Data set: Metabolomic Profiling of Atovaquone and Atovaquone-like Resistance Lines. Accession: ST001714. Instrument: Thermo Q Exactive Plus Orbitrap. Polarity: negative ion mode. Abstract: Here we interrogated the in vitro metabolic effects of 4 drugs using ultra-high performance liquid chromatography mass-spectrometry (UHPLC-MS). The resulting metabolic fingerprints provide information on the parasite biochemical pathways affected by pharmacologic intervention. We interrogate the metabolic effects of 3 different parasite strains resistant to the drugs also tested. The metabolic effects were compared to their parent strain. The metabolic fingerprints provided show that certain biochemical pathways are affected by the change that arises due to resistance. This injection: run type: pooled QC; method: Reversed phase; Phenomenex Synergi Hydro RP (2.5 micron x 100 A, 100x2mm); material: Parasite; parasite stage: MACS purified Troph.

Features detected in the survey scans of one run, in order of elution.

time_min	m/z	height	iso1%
19.90	427.282	2.9e5	22
19.90	320.902	2.4e5	-
19.90	468.845	2.4e5	-
19.90	441.370	2.2e5	25
19.90	462.854	2.2e5	-
19.90	502.893	2.0e5	-
19.90	453.332	1.9e5	23
19.90	250.145	1.8e5	-
19.90	489.873	1.5e5	-
19.90	474.879	1.4e5	-
19.90	373.263	1.4e5	-
19.90	801.210	1.4e5	-
19.90	252.161	1.2e5	-
19.90	516.926	1.2e5	-
19.90	254.249	1.1e5	-
19.90	495.864	9.6e4	-
19.90	658.024	9.6e4	-
19.90	337.286	5.4e5	21
19.90	370.344	1.2e5	-
19.91	395.256	1.9e5	29
19.92	394.308	7.3e5	22
19.92	328.213	4.0e5	23
19.92	330.229	4.0e5	19
19.92	335.211	3.6e5	17
19.92	277.145	3.3e5	20
19.92	334.287	2.6e5	23
19.92	279.208	1.7e5	-
19.92	654.543	1.6e5	42
19.92	328.250	1.6e5	-
19.92	431.369	1.4e5	-
19.92	920.235	1.0e5	-
19.92	671.570	9.9e4	-
19.93	324.218	6.2e5	22
19.93	347.234	4.9e5	23
19.93	335.271	2.9e5	22
19.93	370.263	1.7e5	-
19.93	318.184	1.5e5	-
19.93	509.360	1.2e5	33
19.94	351.302	1.3e5	-
19.95	298.239	1.2e5	-
